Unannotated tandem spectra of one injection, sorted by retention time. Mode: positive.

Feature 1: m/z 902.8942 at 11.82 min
strong (>30%): 603.5308
medium (5-30%): 601.5163 605.5437 885.7853 602.5197
weak (<5%): 604.5353

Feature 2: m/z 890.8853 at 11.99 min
strong (>30%): 890.8849 591.5327 619.6347 603.5323 591.6028
medium (5-30%): 547.5436 617.5497 561.5596 589.5157 605.6207 577.5140 593.5446 617.6175 575.5732 873.8038 605.5449 590.5202 533.5273 589.5876 603.6078
weak (<5%): 575.4985 789.6188

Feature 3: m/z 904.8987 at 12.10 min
strong (>30%): 605.5468 603.5324
medium (5-30%): 604.5366 887.8004 607.5586
weak (<5%): 631.5643 577.5174 561.5596 602.5231 606.5516 633.6526

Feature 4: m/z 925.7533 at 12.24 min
strong (>30%): 925.7532
weak (<5%): 867.6564 908.7727 782.5710 628.5349 626.5215 625.5264 602.5212 865.5599 840.6308 840.5048 808.5952 922.8608 578.5258 866.6529 840.6582

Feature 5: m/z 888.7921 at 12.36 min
strong (>30%): 888.7888
medium (5-30%): 589.5165 591.5309 601.5169 603.5302
weak (<5%): 703.6492 184.0724 575.5021 871.7839 615.5313 871.7520 689.6471 801.5234 602.5193 830.6715 587.4993 703.6849 828.5351 577.5207 185.0754 741.4756 588.5052

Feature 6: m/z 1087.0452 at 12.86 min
strong (>30%): 1087.0314 787.7475
medium (5-30%): 603.5325 813.7664
weak (<5%): 577.5172 789.7658 815.7800 575.4997 785.7360 1070.0162 549.4883

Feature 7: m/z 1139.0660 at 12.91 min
strong (>30%): 1139.0631
medium (5-30%): 839.7810 841.7960 601.5167
weak (<5%): 1122.0364 502.2890

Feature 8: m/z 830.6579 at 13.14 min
strong (>30%): 830.6568
medium (5-30%): 689.6408 715.6555 184.0728
weak (<5%): 770.5115 772.5192 770.4673 771.4932 767.4967 745.4698 772.5495 813.6509 645.5742 743.4867

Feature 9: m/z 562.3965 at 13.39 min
strong (>30%): 562.4034
medium (5-30%): 88.1144
weak (<5%): 413.2487 544.2723 504.2047 442.2102 399.2698 302.9852 518.1782 502.1212 359.1624 526.8876 504.1889 482.4171 479.2603 475.0950 438.9957 423.0993

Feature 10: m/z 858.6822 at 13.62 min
strong (>30%): 858.6889
medium (5-30%): 184.0726
weak (<5%): 773.5183 673.6091 798.5309 763.4960 793.5578

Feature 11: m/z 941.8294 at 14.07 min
strong (>30%): 941.8224
medium (5-30%): 856.7360
weak (<5%): 59.0627 881.7549 881.5786 883.7604 856.5735 911.7231 881.6808 854.5668 774.5336 854.6909 856.4744 938.8336

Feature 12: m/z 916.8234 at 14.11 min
strong (>30%): 916.8160
medium (5-30%): 617.5445 829.5634
weak (<5%): 603.5316 821.4607 59.0628 831.5782 858.6912 853.5654 601.5188 619.5604 881.5618 88.1128 834.6654 851.5067 857.5927 831.5530 854.6562 881.7654 615.5305 834.6409

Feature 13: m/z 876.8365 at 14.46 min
strong (>30%): 577.5161 603.5309
medium (5-30%): 575.5012 579.5272 576.5042
weak (<5%): 602.5197 859.7672 578.5197 605.5443 691.6465

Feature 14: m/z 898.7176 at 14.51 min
strong (>30%): 601.5129 599.4999 881.7552
medium (5-30%): 603.5316
weak (<5%): 184.0718 713.6398 863.7386 895.8994 600.5016

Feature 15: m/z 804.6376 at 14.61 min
strong (>30%): 689.6366 413.2650 414.2693 804.6398
weak (<5%): 787.6159

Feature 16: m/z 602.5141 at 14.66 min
strong (>30%): 602.5159
medium (5-30%): 88.1133
weak (<5%): 212.1176 525.2233 537.2543 525.8873 413.2606 567.3795 542.2249 542.2577 517.2776 272.9351 417.2714 133.0840

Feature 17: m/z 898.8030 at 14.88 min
strong (>30%): 601.5166 599.5000 881.7553
medium (5-30%): 603.5331
weak (<5%): 184.0726 713.6445 863.7477 263.2368

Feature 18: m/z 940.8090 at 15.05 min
strong (>30%): 940.8141 855.7341
medium (5-30%): 882.7490
weak (<5%): 880.7285 853.5426 880.5936 880.6633 782.5580 59.0626 723.4875 882.7891 880.6976 866.6552 858.5304 88.1146

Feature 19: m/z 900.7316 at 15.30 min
strong (>30%): 601.5164 603.5311
medium (5-30%): 883.7711
weak (<5%): 599.5038 184.0725 602.5198 600.5106

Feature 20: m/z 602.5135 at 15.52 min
strong (>30%): 602.5166
medium (5-30%): 88.1137 212.1186
weak (<5%): 525.2138 417.2619 542.2584 542.9208

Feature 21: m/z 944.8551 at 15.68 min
strong (>30%): 944.8500
medium (5-30%): 88.1131
weak (<5%): 59.0635 886.7449 884.6046 599.5046 859.5789 797.5251

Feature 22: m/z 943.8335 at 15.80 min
strong (>30%): 943.8394
weak (<5%): 59.0630 883.5804 88.1134 883.5283 856.5845 858.5705

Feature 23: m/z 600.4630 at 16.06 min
strong (>30%): 600.4657
medium (5-30%): 415.2512 383.3173
weak (<5%): 439.3764 133.0856 518.3148 583.4341 177.1118 89.0603 505.1578 371.2226 355.0616 355.2797 459.2468 518.3328 513.2502 88.1229

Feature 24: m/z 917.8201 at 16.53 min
strong (>30%): 917.8231
medium (5-30%): 835.6654
weak (<5%): 59.0639 832.6558 830.5653 618.5496 776.5901 832.5770 830.6539 822.4659 857.7329 882.5659 859.6998 88.1138 854.5676 617.5545 652.6001 603.5320 604.5093 816.6246 620.5644 604.5606

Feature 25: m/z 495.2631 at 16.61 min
strong (>30%): 413.2651
medium (5-30%): 495.2675
weak (<5%): 301.1380 102.1292 103.1332

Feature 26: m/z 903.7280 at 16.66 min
strong (>30%): 604.5337 603.5330 903.7193
medium (5-30%): 602.5192 606.5497 886.7900 601.5190 605.5466
weak (<5%): 623.5013 900.9224

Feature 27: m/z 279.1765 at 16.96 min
strong (>30%): 98.9764 159.0327 158.9963 149.0234
medium (5-30%): 201.0461 219.0543 219.0900 88.1134
weak (<5%): 205.0871 219.0166 54.9886 158.0120 173.0523 177.0428

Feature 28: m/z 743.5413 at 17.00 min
strong (>30%): 743.5405 628.5353
medium (5-30%): 726.5112 341.3057 602.5254 645.4874 342.3094
weak (<5%): 683.3797 708.5193 287.2394 422.2744 288.2409 269.2267

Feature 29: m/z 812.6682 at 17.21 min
strong (>30%): 812.6656 627.5309 794.6827
medium (5-30%): 207.9986 184.0724 632.6207 605.5498 725.5118 753.5297 264.2681
weak (<5%): 341.3022 614.6081 629.5256 650.6328 650.6517 752.4579 752.5104

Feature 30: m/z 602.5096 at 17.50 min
strong (>30%): 602.5154 88.1127
medium (5-30%): 212.1190 555.2419
weak (<5%): 441.3797 600.5627 417.2641 284.9612 507.1412 515.3085 416.2570 415.2642 414.2670 385.3154 585.3582 542.1919 482.2128 89.0620 329.2640 542.2964 542.1344 525.8759

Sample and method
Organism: Mus musculus
Run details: enos background: +/+; health: diabetic; genotype: db/db; material: sciatic nerve
Title: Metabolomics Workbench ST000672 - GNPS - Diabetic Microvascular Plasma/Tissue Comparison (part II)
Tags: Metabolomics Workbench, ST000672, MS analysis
